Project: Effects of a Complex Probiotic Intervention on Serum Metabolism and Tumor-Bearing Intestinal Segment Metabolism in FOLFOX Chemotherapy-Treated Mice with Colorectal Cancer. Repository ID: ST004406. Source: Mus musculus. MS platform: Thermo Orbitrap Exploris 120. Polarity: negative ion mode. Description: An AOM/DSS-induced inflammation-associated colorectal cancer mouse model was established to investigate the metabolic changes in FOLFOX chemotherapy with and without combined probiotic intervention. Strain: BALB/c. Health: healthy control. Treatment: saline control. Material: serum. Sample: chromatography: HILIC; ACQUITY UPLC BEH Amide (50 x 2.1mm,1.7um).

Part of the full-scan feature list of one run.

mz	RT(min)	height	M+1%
421.331	0.65	6.8e5	-
119.016	0.65	6.8e5	-
920.583	0.65	6.2e5	-
153.019	0.65	5.8e5	-
80.951	0.65	5.7e5	-
810.631	0.65	5.7e5	-
199.133	0.65	5.4e5	-
287.007	0.65	5.3e5	-
183.102	0.65	5.3e5	-
327.216	0.65	5.1e5	-
417.299	0.65	4.7e5	-
902.567	0.65	4.3e5	-
250.144	0.65	4.0e5	-
973.654	0.65	3.8e5	-
146.045	0.65	3.6e5	-
217.061	0.65	3.6e5	-
524.249	0.65	3.6e5	-
88.175	0.65	3.5e5	-
224.128	0.65	3.4e5	-
215.001	0.65	3.3e5	-
855.500	0.65	3.2e5	-
946.564	0.65	3.1e5	-
349.201	0.65	2.7e5	-
860.562	0.66	1.8e6	48
366.118	0.66	1.6e6	-
349.149	0.66	1.6e6	-
201.149	0.66	1.5e6	-
521.419	0.66	1.5e6	38
175.024	0.66	1.1e6	-
283.190	0.66	1.0e6	-
329.232	0.66	9.5e5	-
335.222	0.66	8.7e5	-
281.175	0.66	7.8e5	-
407.279	0.66	7.6e5	-
351.216	0.66	7.3e5	-
227.201	0.66	7.2e5	-
512.267	0.66	7.1e5	-
491.372	0.66	6.9e5	40
147.045	0.66	6.8e5	-
517.388	0.66	6.8e5	37
107.050	0.66	6.7e5	-
499.377	0.66	6.3e5	-
391.284	0.66	6.2e5	-
433.330	0.66	6.1e5	-
214.144	0.66	5.8e5	-
523.435	0.66	5.8e5	-
393.300	0.66	5.4e5	-
461.326	0.66	5.1e5	-
269.175	0.66	4.9e5	-
86.024	0.66	4.7e5	-
145.014	0.66	4.7e5	-
311.167	0.66	4.6e5	-
130.066	0.66	4.5e5	-
557.286	0.66	4.5e5	-
259.190	0.66	4.4e5	-
211.133	0.66	4.3e5	-
252.087	0.66	4.2e5	-
299.221	0.66	4.1e5	-
237.112	0.66	4.0e5	-
304.235	0.66	3.9e5	-
325.183	0.66	3.7e5	-
522.232	0.66	3.6e5	-
377.232	0.66	3.5e5	-
98.024	0.66	3.5e5	-
142.998	0.66	3.5e5	-
448.350	0.66	3.3e5	-
367.211	0.66	3.1e5	-
154.036	0.66	3.0e5	-
545.419	0.66	2.7e5	-
116.071	0.66	2.4e5	-
339.199	0.66	2.4e5	-
349.237	0.67	1.8e6	27
962.630	0.67	1.5e6	43
119.034	0.67	1.4e6	-
157.086	0.67	1.2e6	-
245.117	0.67	1.0e6	-
119.976	0.67	1.0e6	-
994.620	0.67	9.5e5	49
101.060	0.67	9.4e5	-
493.388	0.67	8.0e5	-
173.008	0.67	6.3e5	-
481.279	0.67	5.6e5	-
996.633	0.67	5.3e5	-
365.268	0.67	4.3e5	-
461.238	0.67	4.2e5	-
229.143	0.67	3.9e5	-
874.574	0.67	3.9e5	-
249.025	0.67	3.5e5	-
496.272	0.67	3.2e5	-
467.372	0.67	3.2e5	-
111.008	0.67	3.2e5	-
249.148	0.67	3.1e5	-
125.060	0.67	2.8e5	-
444.186	0.67	2.5e5	-
555.271	0.68	1.3e6	32
984.625	0.68	9.6e5	-
914.549	0.68	9.4e5	65
223.045	0.68	9.1e5	-
195.050	0.68	8.8e5	-
527.285	0.68	7.9e5	-
